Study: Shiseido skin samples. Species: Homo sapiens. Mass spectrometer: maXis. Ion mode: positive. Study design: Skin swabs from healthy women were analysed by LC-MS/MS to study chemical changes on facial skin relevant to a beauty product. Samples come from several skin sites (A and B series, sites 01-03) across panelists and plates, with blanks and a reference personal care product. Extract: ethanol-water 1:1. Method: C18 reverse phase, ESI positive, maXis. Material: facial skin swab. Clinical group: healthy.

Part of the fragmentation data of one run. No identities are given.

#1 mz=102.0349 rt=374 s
m/z,интенсивность
79.0169,32
84.9594,100
91.0271,44
97.0267,56

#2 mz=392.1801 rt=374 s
m/z,интенсивность
113.0964,23
138.9106,20
154.9265,43
172.9439,65
176.9309,17
181.1236,18
190.9549,52
257.2196,17
273.0998,20
274.2337,19
279.0965,16
293.1071,22
294.8734,27
306.6714,21
333.1471,19
342.6942,23
349.1924,32
351.1580,21
369.1609,100
371.1607,32
372.2920,25
373.1588,19
373.3131,23
380.6566,19
387.0485,25
387.1702,24
388.2608,19
390.2566,25

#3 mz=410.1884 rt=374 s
m/z,интенсивность
189.9013,22
190.9494,25
194.9422,18
229.9510,27
241.9415,19
296.8604,13
300.8966,22
307.9988,16
310.8985,20
314.1797,16
318.0822,15
321.3925,22
322.0482,26
328.1896,11
330.8060,16
332.8795,14
341.1602,15
344.9321,16
369.1561,43
369.8722,18
370.1721,14
371.1871,23
376.8088,18
387.1722,100
388.1798,14
392.1713,20
392.2075,15
403.1494,29

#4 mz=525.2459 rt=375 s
m/z,интенсивность
189.0403,6
233.0715,4
237.0770,4
243.1615,5
251.0772,4
261.1735,8
261.8757,4
269.1808,6
275.0528,4
277.0977,4
287.1832,7
289.1528,4
295.8786,4
305.2035,4
331.2115,7
349.9207,4
350.6641,5
375.2419,5
376.2368,4
401.2531,4
411.4992,4
419.2728,5
420.2701,4
445.2796,28
446.2859,5
499.4990,6
520.0388,4
525.2391,100

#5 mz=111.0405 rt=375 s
m/z,интенсивность
79.0216,30
79.8542,10
81.5212,47
88.0227,100
90.5266,52
97.5271,5
99.5335,34
100.0300,8
108.5370,31

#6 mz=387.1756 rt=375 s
m/z,интенсивность
97.0374,16
136.9204,11
172.9423,30
190.9547,23
208.9702,14
244.9157,11
274.8490,17
277.1712,19
305.8463,13
311.8845,17
314.8453,15
319.8773,19
329.8842,14
333.1335,11
339.4056,13
349.8849,13
352.1559,19
352.8715,22
353.8724,15
354.6904,20
366.8721,16
369.1631,100
369.4013,12
369.8736,21
370.1619,26
371.1565,15
371.8744,17
385.2997,11

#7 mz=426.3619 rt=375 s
m/z,интенсивность
85.0294,8
97.0659,9
127.0747,7
137.0043,9
155.9177,12
262.9079,10
266.8439,11
308.9052,9
318.8703,12
321.0178,7
326.8080,8
333.1408,7
338.9037,7
348.2002,7
371.8478,6
380.8633,6
385.8819,7
387.1759,10
390.8502,11
397.9797,9
408.1438,9
409.1108,7
409.3172,8
410.1929,8
410.3677,7
410.8758,9
424.3526,6
426.3582,100

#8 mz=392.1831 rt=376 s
m/z,интенсивность
129.0551,24
190.9545,58
194.9450,26
208.9648,17
234.9207,34
239.9346,25
271.1967,31
284.8676,48
300.8365,16
313.9069,15
316.8542,25
334.6715,38
336.8644,22
338.2080,26
341.2537,19
355.1585,30
369.1662,100
370.1738,31
372.8931,22
387.1740,83
388.1789,12
389.8913,26
392.1859,37

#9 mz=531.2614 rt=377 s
m/z,интенсивность
199.1334,5
240.1626,5
243.1265,4
251.1298,4
262.9189,8
265.1104,4
271.9246,6
293.1154,4
316.1721,4
323.2580,4
367.8836,6
369.1705,4
389.8449,4
390.0200,5
392.8028,4
405.8552,6
411.3088,5
420.2920,5
423.2566,4
459.1935,5
464.7305,4
496.2894,5
498.5143,5
507.5108,7
508.0321,7
509.9881,5
519.0161,4
531.2570,100

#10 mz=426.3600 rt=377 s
m/z,интенсивность
85.0307,10
201.1731,8
220.9283,9
221.9214,11
229.0708,9
233.0673,6
240.1305,9
257.1438,10
260.1597,10
261.1678,10
263.0734,10
271.1374,15
290.9048,11
303.8672,15
309.2736,7
311.8662,10
312.1920,16
330.8793,12
335.1729,14
352.1806,8
357.2365,6
369.3700,9
395.3324,10
397.8520,8
400.0041,11
405.9082,9
408.8683,8
426.3537,100

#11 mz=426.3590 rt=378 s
m/z,интенсивность
85.0298,26
133.1006,10
189.0424,10
227.1242,11
248.9357,9
261.1735,9
301.2026,8
306.9016,16
310.9059,11
311.8683,4
316.1461,18
319.2123,12
322.3093,11
323.3173,11
333.8127,9
338.8856,14
367.2786,17
370.8015,15
372.9821,15
380.8590,10
386.8515,18
388.1803,11
391.8578,11
393.7708,4
403.2078,15
407.1642,6
420.1685,15
426.3582,100

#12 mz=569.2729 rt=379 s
m/z,интенсивность
89.0603,7
124.1160,4
191.1287,4
205.1380,5
245.1718,4
277.1005,5
283.9019,5
292.9083,6
302.9013,4
357.2143,4
371.8473,4
375.2392,5
375.8576,5
401.2589,6
445.2871,9
463.2977,4
466.8391,5
489.3084,41
490.3102,12
491.2455,4
507.4642,6
514.9164,4
530.7703,4
543.7960,4
551.0108,4
551.6638,4
563.2329,4
569.2657,100

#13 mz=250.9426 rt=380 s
m/z,интенсивность
126.0426,22
140.9214,19
166.9356,2
183.0955,3
198.9157,15
200.9422,21
214.9184,30
214.9551,12
216.9399,17
230.9314,24
232.9308,18
232.9577,23
234.9508,11
249.0013,13
250.9396,100

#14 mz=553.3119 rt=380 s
m/z,интенсивность
133.0875,14
205.0823,8
233.0666,7
241.2418,7
255.2279,15
273.8861,13
277.0868,8
290.9629,7
321.0135,10
353.2000,7
371.3806,7
386.3179,8
399.3738,8
403.1548,9
409.4003,8
413.3364,11
422.2432,10
452.7902,12
467.8590,8
468.3743,12
473.3383,100
474.3568,9
475.3356,9
526.7990,6
526.9843,9
527.2928,7
533.3489,8
535.3028,6

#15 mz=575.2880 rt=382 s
m/z,интенсивность
173.1273,11
240.0928,19
254.1413,17
255.0719,14
282.2520,12
286.1847,10
298.1244,10
301.2720,9
325.0485,14
344.8755,13
345.8463,10
368.3083,13
380.1848,17
383.3490,10
398.8666,19
398.8821,17
403.2001,10
422.2692,11
437.8485,9
449.1988,10
467.1653,17
486.4807,20
510.7679,13
544.9807,15
571.1614,15
572.3284,10
573.3903,10
575.2886,100

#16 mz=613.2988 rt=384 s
m/z,интенсивность
89.0700,32
101.0581,27
133.0842,25
233.0733,38
254.9405,30
269.2495,25
274.1839,29
277.0949,26
281.2428,28
293.1270,31
310.9117,37
332.8559,27
365.8175,27
412.3278,27
422.2679,29
431.2590,26
452.3185,26
459.8211,23
469.8438,27
489.8192,30
515.9793,29
528.2100,34
533.3544,43
548.2232,26
564.4323,30
570.8264,37
585.9619,37
613.2946,100

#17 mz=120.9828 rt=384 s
m/z,интенсивность
84.9610,100
102.9719,48
103.1102,5
120.9820,35

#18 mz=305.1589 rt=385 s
m/z,интенсивность
96.0922,10
128.1517,9
141.1592,10
167.1076,7
171.0124,5
192.1854,7
202.1075,6
211.0944,7
211.2070,13
212.2043,9
231.8919,7
233.1951,4
240.0450,3
243.1415,10
245.0713,6
285.2356,1
303.1817,5
305.1581,100

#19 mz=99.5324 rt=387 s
m/z,интенсивность
79.0185,39
85.0843,7
88.0234,100
90.9492,26
91.0383,40
97.0334,63

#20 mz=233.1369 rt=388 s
m/z,интенсивность
85.1067,32
145.9477,10
160.0623,32
162.9615,48
167.9992,32
176.0230,32
179.1162,28
184.9408,50
186.0158,36
192.0714,35
194.0305,12
202.9512,72
203.9893,15
204.0184,100
205.0194,20
206.0268,39
209.9485,32
212.1489,32
215.8539,4
222.0244,88
223.9251,33
231.1725,6

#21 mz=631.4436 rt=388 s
m/z,интенсивность
123.1152,46
147.1050,44
165.1752,32
189.0425,53
270.2476,32
276.8517,34
295.2615,47
375.2149,32
418.8810,50
423.2404,34
437.8200,51
452.8474,36
463.3062,35
482.3752,33
486.2949,64
508.9756,40
534.8012,50
540.2761,36
559.7571,34
566.7787,43
569.1301,54
577.3695,32
582.3275,40
595.3669,32
599.3037,32
611.4391,34
629.3958,83
631.4391,100

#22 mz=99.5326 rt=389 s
m/z,интенсивность
80.9933,25
88.0246,100
91.0292,21
97.0298,48

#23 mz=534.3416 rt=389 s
m/z,интенсивность
177.1114,27
241.1250,12
247.2523,19
253.9148,22
262.9211,22
264.8543,12
312.8775,15
331.2291,13
359.1775,13
359.9168,15
360.8775,18
369.3661,14
401.4328,15
404.7966,12
439.2593,14
476.7927,14
488.8194,12
496.9529,14
498.9835,14
524.7801,20
524.8436,15
526.6954,14
531.3232,20
531.3624,18
531.4188,14
531.8383,36
532.8341,21
534.3346,100

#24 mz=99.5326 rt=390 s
m/z,интенсивность
79.0190,44
88.0245,100
93.9955,8
97.0303,53
97.0856,5

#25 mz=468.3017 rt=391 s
m/z,интенсивность
101.0630,3
157.0979,5
162.1046,5
169.1954,4
201.8095,3
217.1049,3
233.0593,4
262.9185,4
278.9364,3
280.1616,3
295.8804,5
307.1117,3
313.9519,3
316.2191,3
366.3125,3
367.2012,4
379.2778,4
413.8450,3
414.9903,4
418.1324,4
422.7026,5
427.1842,3
443.7780,4
446.0051,3
465.2862,8
465.7888,14
466.2913,4
468.2983,100

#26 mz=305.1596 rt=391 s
m/z,интенсивность
95.0861,5
97.9991,4
100.1195,11
117.0906,6
124.1234,9
205.0758,10
211.2027,25
229.2195,10
233.0682,8
237.8851,10
260.0805,5
273.9055,6
285.2438,29
285.8525,4
286.2489,22
287.7486,5
296.2124,11
301.1655,4
303.2001,5
305.1561,100

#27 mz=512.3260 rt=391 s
m/z,интенсивность
158.1167,19
201.0991,17
225.1103,15
233.0674,19
249.0234,18
267.0434,16
308.9084,23
313.8754,17
320.9179,18
324.3529,43
326.4059,21
365.9374,20
368.8702,16
377.8795,15
378.8865,15
402.1815,20
431.2499,14
454.8085,21
473.2031,18
473.2623,21
479.9627,19
497.1638,17
498.4960,30
505.2515,26
507.4991,100
507.9999,35
509.8512,23
512.3242,92

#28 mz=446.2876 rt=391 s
m/z,интенсивность
85.1054,11
89.0613,17
107.0719,15
133.0842,10
161.0624,14
188.0943,13
191.0826,14
216.9285,14
232.9332,17
234.0761,10
247.0814,12
262.9145,11
272.9178,15
285.2355,10
298.2750,10
327.8959,12
362.2314,10
368.8788,12
372.4393,12
385.9785,13
392.8279,12
393.2097,13
393.9906,21
419.2529,10
427.3055,10
428.8284,20
443.2585,11
446.2812,100

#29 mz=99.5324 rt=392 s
m/z,интенсивность
82.0087,27
88.0240,100

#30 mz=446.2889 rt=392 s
m/z,интенсивность
184.9385,14
216.0639,10
262.9343,14
266.9671,11
271.9279,28
272.8810,10
279.1174,14
286.9150,13
317.2114,9
352.3747,12
357.8665,17
359.8689,14
368.8777,10
369.3613,13
374.8037,13
392.8139,12
393.9944,14
396.2156,12
406.0257,12
412.8593,15
418.4271,11
432.2246,18
436.1520,12
443.7725,27
444.2778,10
444.3536,14
444.7679,15
446.2863,100

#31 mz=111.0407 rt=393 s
m/z,интенсивность
79.0204,26
82.0219,12
87.0066,12
87.9693,3
88.0246,100
91.0288,14
91.0716,3
97.0297,27
97.0662,2
98.9630,6
100.0345,17
100.8762,2
101.9456,1
102.0749,3
109.0335,13

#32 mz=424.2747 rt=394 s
m/z,интенсивность
133.1009,100
147.1135,39
220.9282,58
272.8853,74
272.9145,71
278.9059,57
299.2508,63
324.3328,53
332.8619,64
354.1272,94
355.1707,87
375.8725,65
386.3373,64
388.8729,56
413.9985,95
422.2080,60

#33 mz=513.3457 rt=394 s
m/z,интенсивность
89.0630,9
201.0908,7
245.2281,6
288.1207,8
292.2108,8
308.9240,10
375.2050,6
383.1793,7
386.9105,8
416.2237,6
417.2383,9
418.3453,7
435.8372,7
441.2916,5
448.8672,7
450.7804,5
452.7697,11
468.3610,6
476.7913,5
478.1364,10
494.3334,8
497.0302,7
498.5061,8
500.3200,7
507.9942,11
510.3227,7
511.3843,5
513.3408,100

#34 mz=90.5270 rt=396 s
m/z,интенсивность
79.0197,69
79.5230,40
80.9236,7
88.0245,100
88.4138,5
90.5232,37

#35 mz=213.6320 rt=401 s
m/z,интенсивность
97.0917,31
98.9747,19
111.1196,15
112.9919,22
121.1026,6
126.1046,24
131.0015,66
135.1021,28
135.1153,27
149.0116,100
149.0446,8
164.9892,34
167.0214,62
169.1577,19
175.1036,17
176.1250,33
184.1040,5
184.2290,29
193.1127,24
194.9441,30
201.9427,24
202.1247,69
211.1284,48
211.9533,18
212.1157,18

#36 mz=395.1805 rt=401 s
m/z,интенсивность
121.1033,10
172.9374,8
185.0864,5
200.9617,8
239.1695,9
253.1800,5
269.1741,8
271.1953,18
272.8777,8
289.1980,6
289.8886,14
290.2042,6
298.2212,11
300.2509,10
305.1991,7
307.2135,20
308.9012,6
315.2232,51
317.1800,7
333.2374,20
351.2503,9
377.1617,8
377.3203,8
378.1654,6
386.0443,9
386.8829,8
393.1941,9
395.1794,100

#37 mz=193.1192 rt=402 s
m/z,интенсивность
79.0515,51
132.9006,32
149.0123,32
149.0447,33
167.0061,24
167.0216,45
174.9713,100
175.9678,9

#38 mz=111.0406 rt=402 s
m/z,интенсивность
90.0239,100
109.0342,11

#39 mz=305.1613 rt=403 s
m/z,интенсивность
127.0790,7
137.9589,2
211.0593,4
236.9122,8
245.9073,7
250.0455,5
263.2036,11
265.2034,5
267.9099,11
275.9088,7
303.1108,4
303.1786,8
305.1573,100

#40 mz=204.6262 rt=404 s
m/z,интенсивность
95.0869,23
97.0976,21
98.9782,22
109.1091,23
111.0848,27
121.1054,80
131.0031,57
149.0109,63
162.1023,20
163.1037,21
167.0258,100
170.8726,13
190.0397,14
193.1134,28
202.1004,32

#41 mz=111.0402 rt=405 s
m/z,интенсивность
74.9793,50
79.0173,100
88.0254,46
100.0366,51

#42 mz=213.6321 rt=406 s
m/z,интенсивность
84.1180,4
98.0812,5
115.0790,12
121.1134,18
131.0018,81
135.1148,23
139.0146,20
149.0125,76
163.1496,14
167.0238,100
172.7956,12
174.9052,13
176.0641,17
185.0309,47
187.0081,24
188.9749,12
190.9736,19
191.8644,12
193.1191,47
193.9462,18
197.0212,27
202.1263,90
203.1385,45
204.1236,22
206.9734,10
211.1241,17

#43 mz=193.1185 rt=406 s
m/z,интенсивность
111.0840,32
130.9999,45
137.0847,17
166.9902,33
167.0279,65
174.9677,79
193.1217,100

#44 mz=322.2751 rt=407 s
m/z,интенсивность
170.0989,59
228.9247,64
233.9287,69
240.8994,62
248.9471,32
252.9111,79
268.0084,45
274.0451,15
274.8898,72
277.0784,100
277.1797,56
282.3114,33
296.1172,27
302.8984,56
303.7725,27
303.9936,21
309.2539,20

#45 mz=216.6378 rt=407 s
m/z,интенсивность
151.0453,8
168.0181,30
174.9742,39
196.1160,7
203.1388,59
205.1016,26
205.1248,100
215.1241,22

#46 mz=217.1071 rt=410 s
m/z,интенсивность
97.1033,5
136.1200,7
149.0149,11
150.0758,6
160.9553,7
167.0259,10
167.0528,14
217.1076,100

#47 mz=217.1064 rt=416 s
m/z,интенсивность
157.0270,14
197.2014,4
206.1253,18
217.1058,100

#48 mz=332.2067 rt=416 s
m/z,интенсивность
121.1031,22
147.1156,19
174.0733,21
187.1471,17
204.0875,15
213.0913,34
219.0580,7
237.0574,15
249.0649,15
257.0715,14
270.9210,22
274.9272,12
276.9068,14
284.2607,14
284.8575,14
286.1743,7
290.8955,25
301.6926,29
303.1828,23
305.2149,27
312.8982,18
315.2665,16
332.2047,100

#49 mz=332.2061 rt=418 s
m/z,интенсивность
85.0646,9
95.0852,12
109.1034,12
125.1342,14
149.0811,8
160.0573,12
163.0250,10
172.1881,11
197.1196,8
206.1279,10
213.0841,15
220.0582,12
230.1438,9
249.0669,14
267.1653,16
283.2696,12
285.1770,11
290.9063,9
294.9087,12
303.1852,31
303.2281,8
304.2018,9
305.1992,9
311.9064,11
313.2775,10
314.1713,11
317.1139,8
332.2056,100

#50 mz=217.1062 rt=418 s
m/z,интенсивность
85.0900,10
123.1172,5
136.0527,8
153.0110,7
182.1163,9
192.1220,11
217.1058,100

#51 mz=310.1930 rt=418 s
m/z,интенсивность
145.0579,35
175.0278,28
191.0729,52
205.0910,29
213.9790,30
228.1177,7
228.8750,29
247.2419,21
254.8767,11
269.1792,16
283.2604,12
284.2576,14
293.1001,10
299.9058,21
303.1848,100
304.1858,17
310.1911,97
